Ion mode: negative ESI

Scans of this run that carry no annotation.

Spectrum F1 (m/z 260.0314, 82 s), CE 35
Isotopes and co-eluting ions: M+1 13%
#Mass, Abundance
190.014, 1.00
206.009, 0.05
217.025, 0.40

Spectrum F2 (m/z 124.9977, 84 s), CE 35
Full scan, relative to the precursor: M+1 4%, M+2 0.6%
#Mass, Abundance
81.008, 0.01
124.998, 1.00

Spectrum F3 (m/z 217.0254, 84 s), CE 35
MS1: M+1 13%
#Mass, Abundance
190.014, 1.00
217.026, 0.26

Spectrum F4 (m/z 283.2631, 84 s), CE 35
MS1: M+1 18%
#Mass, Abundance
190.015, 0.01
229.026, 0.01
256.037, 0.04
283.263, 1.00

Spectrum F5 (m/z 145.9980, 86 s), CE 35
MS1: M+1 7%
#Mass, Abundance
65.997, 1.00
102.008, 0.11
145.998, 0.44

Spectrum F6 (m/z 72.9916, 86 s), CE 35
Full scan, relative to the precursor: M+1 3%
#Mass, Abundance
72.992, 1.00
73.028, 0.29

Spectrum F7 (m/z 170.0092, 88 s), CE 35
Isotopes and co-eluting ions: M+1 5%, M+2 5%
#Mass, Abundance
65.013, 0.06
65.997, 0.62
67.000, 0.09
89.013, 0.19
90.008, 0.14
96.959, 0.13
100.987, 0.19
102.008, 0.18
116.024, 0.14
118.003, 0.46
126.091, 0.04
126.099, 0.06
127.075, 0.24
127.111, 0.06
127.998, 0.07
128.011, 0.09
131.011, 0.07
142.003, 0.06
142.122, 0.10
142.964, 0.43
143.007, 0.10
143.035, 0.05
144.019, 1.00
153.091, 0.05
156.006, 0.07
170.010, 0.58

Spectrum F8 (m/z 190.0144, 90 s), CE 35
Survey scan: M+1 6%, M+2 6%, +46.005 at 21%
#Mass, Abundance
65.997, 0.01
114.008, 0.02
136.014, 0.01
136.998, 0.01
164.009, 0.01
190.014, 1.00

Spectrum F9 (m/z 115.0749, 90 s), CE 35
#Mass, Abundance
59.012, 0.12
71.012, 0.03
71.049, 0.67
72.044, 0.03
73.039, 0.03
74.023, 0.05
87.055, 0.03
89.013, 0.09
97.028, 0.10
98.023, 0.03
115.075, 1.00

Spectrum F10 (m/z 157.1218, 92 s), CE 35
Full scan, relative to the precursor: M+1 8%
#Mass, Abundance
102.008, 0.91
113.059, 0.13
130.003, 0.23
157.122, 1.00

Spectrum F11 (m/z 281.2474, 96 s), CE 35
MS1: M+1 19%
#Mass, Abundance
281.183, 0.01
281.247, 1.00
281.299, 0.01
281.311, 0.01

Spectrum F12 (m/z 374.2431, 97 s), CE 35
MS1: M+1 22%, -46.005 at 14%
#Mass, Abundance
289.174, 0.01
374.243, 1.00

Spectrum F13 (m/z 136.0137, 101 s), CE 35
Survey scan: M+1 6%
#Mass, Abundance
65.013, 0.98
65.997, 1.00
109.003, 0.16
109.940, 0.22
136.014, 0.26

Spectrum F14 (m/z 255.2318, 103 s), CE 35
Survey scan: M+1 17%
#Mass, Abundance
87.007, 0.01
255.232, 1.00

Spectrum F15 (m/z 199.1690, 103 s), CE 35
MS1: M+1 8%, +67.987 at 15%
#Mass, Abundance
59.012, 0.02
73.028, 0.01
87.007, 0.01
126.008, 0.01
155.106, 0.03
155.142, 0.01
181.998, 0.03
199.169, 1.00

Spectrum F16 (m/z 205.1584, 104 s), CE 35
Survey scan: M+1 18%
#Mass, Abundance
85.028, 0.01
102.008, 0.02
178.015, 0.02
205.158, 1.00

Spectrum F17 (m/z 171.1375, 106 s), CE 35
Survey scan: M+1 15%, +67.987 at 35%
#Mass, Abundance
59.012, 0.02
73.028, 0.01
85.028, 0.01
99.044, 0.01
111.080, 0.02
127.075, 0.02
142.964, 0.01
144.018, 0.02
153.090, 0.02
171.138, 1.00

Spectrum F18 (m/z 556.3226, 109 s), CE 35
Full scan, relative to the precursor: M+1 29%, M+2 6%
#Mass, Abundance
78.957, 0.34
96.968, 0.07
124.999, 0.26
152.994, 0.63
163.015, 0.05
179.010, 0.05
180.018, 0.16
255.232, 1.00
409.234, 0.10
435.249, 0.05
464.276, 0.05

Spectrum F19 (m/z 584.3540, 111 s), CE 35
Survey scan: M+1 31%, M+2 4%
#Mass, Abundance
78.957, 0.38
96.968, 0.08
111.955, 0.05
124.999, 0.28
152.994, 0.66
163.015, 0.05
179.010, 0.05
180.018, 0.16
283.263, 1.00
284.266, 0.05
437.265, 0.09
463.281, 0.05
492.307, 0.05

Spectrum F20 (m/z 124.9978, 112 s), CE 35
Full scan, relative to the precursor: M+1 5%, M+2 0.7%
#Mass, Abundance
81.008, 0.01
124.998, 1.00

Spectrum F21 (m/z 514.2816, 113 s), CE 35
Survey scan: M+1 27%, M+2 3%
#Mass, Abundance
514.121, 0.01
514.281, 1.00
514.409, 0.01
514.440, 0.01

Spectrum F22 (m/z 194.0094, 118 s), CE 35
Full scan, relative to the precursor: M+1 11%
#Mass, Abundance
65.997, 1.00
102.008, 0.45
194.009, 0.62

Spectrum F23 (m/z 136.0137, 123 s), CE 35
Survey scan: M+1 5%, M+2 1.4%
#Mass, Abundance
65.013, 0.93
65.997, 1.00
93.008, 0.05
109.003, 0.16
109.940, 0.19
136.014, 0.41

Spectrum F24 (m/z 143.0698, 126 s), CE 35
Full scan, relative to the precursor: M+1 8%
#Mass, Abundance
57.033, 0.31
59.012, 0.60
71.049, 0.03
73.028, 0.48
81.069, 0.03
83.049, 0.03
85.028, 0.10
87.007, 0.07
89.013, 0.02
97.064, 0.04
99.044, 0.06
99.080, 0.11
125.059, 0.16
143.070, 1.00

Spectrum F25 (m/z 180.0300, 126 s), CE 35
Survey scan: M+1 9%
#Mass, Abundance
65.013, 0.02
65.997, 0.01
66.016, 0.01
67.000, 0.01
109.003, 0.01
110.006, 0.01
126.008, 0.08
137.017, 0.01
153.019, 0.04
180.030, 1.00

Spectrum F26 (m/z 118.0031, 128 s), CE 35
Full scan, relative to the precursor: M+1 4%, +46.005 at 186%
#Mass, Abundance
65.997, 0.08
74.023, 0.01
108.045, 0.01
118.003, 1.00

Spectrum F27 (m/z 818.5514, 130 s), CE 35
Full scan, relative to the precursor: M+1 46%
#Mass, Abundance
78.957, 0.18
124.999, 0.36
152.994, 0.09
163.015, 0.05
179.010, 0.06
255.232, 0.78
279.232, 1.00
280.235, 0.04

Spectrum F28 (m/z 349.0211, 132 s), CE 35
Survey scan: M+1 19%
#Mass, Abundance
157.014, 0.06
165.019, 1.00
190.014, 0.09
206.009, 0.05
266.021, 0.10
293.032, 0.13
294.015, 0.22
321.026, 0.10
349.020, 0.28

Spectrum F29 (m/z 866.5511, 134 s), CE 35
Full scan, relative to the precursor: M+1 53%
#Mass, Abundance
78.957, 0.14
124.999, 0.19
152.994, 0.12
255.232, 1.00
279.232, 0.04
283.242, 0.07
327.232, 0.10

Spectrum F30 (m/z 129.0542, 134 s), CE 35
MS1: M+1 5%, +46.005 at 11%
#Mass, Abundance
57.033, 0.04
59.012, 0.07
65.997, 0.03
69.033, 0.02
71.012, 0.02
73.028, 0.03
83.049, 0.06
85.028, 0.03
85.064, 0.28
88.039, 0.02
111.044, 0.30
112.047, 0.02
129.054, 1.00

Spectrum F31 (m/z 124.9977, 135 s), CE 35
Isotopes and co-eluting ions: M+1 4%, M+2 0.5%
#Mass, Abundance
81.008, 0.02
81.033, 0.01
97.003, 0.01
124.998, 1.00

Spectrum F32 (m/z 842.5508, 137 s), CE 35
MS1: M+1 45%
#Mass, Abundance
78.957, 0.17
124.999, 0.27
152.994, 0.12
165.091, 0.05
179.010, 0.05
181.026, 0.04
255.232, 1.00
259.242, 0.05
279.232, 0.27
303.232, 0.49
317.247, 0.04

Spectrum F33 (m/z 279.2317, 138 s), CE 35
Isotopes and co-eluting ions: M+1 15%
#Mass, Abundance
59.012, 0.01
124.006, 0.01
206.010, 0.01
208.025, 0.01
236.020, 0.02
261.221, 0.01
279.232, 1.00

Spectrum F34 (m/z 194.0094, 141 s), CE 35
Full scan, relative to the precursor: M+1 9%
#Mass, Abundance
65.997, 1.00
102.008, 0.45
194.009, 0.75

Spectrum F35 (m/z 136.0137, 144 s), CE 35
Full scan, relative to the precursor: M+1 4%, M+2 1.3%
#Mass, Abundance
65.013, 0.96
65.997, 1.00
93.008, 0.04
109.003, 0.15
109.940, 0.19
136.014, 0.36

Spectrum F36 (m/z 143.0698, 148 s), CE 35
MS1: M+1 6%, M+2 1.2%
#Mass, Abundance
57.033, 0.18
59.012, 0.35
73.028, 0.14
74.023, 0.05
83.049, 0.04
85.028, 0.05
87.007, 0.60
89.013, 0.03
97.064, 0.24
99.043, 0.06
99.080, 0.11
125.059, 0.27
143.070, 1.00

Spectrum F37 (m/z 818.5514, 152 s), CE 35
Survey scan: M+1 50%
#Mass, Abundance
78.957, 0.16
124.999, 0.35
152.994, 0.08
163.015, 0.05
179.010, 0.06
255.232, 0.75
279.231, 1.00

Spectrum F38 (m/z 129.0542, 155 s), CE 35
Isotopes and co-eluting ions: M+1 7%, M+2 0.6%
#Mass, Abundance
57.033, 0.02
59.012, 0.02
69.033, 0.02
83.049, 0.03
85.064, 0.24
111.044, 0.30
129.054, 1.00

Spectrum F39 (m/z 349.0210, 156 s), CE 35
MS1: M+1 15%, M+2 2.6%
#Mass, Abundance
157.014, 0.07
165.019, 1.00
190.014, 0.07
206.009, 0.05
266.021, 0.10
293.032, 0.13
294.015, 0.23
321.026, 0.11
349.020, 0.28

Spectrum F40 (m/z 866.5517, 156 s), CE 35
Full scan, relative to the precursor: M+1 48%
#Mass, Abundance
78.957, 0.15
124.999, 0.19
152.994, 0.11
179.010, 0.04
181.026, 0.04
255.232, 1.00
283.242, 0.07
327.232, 0.10
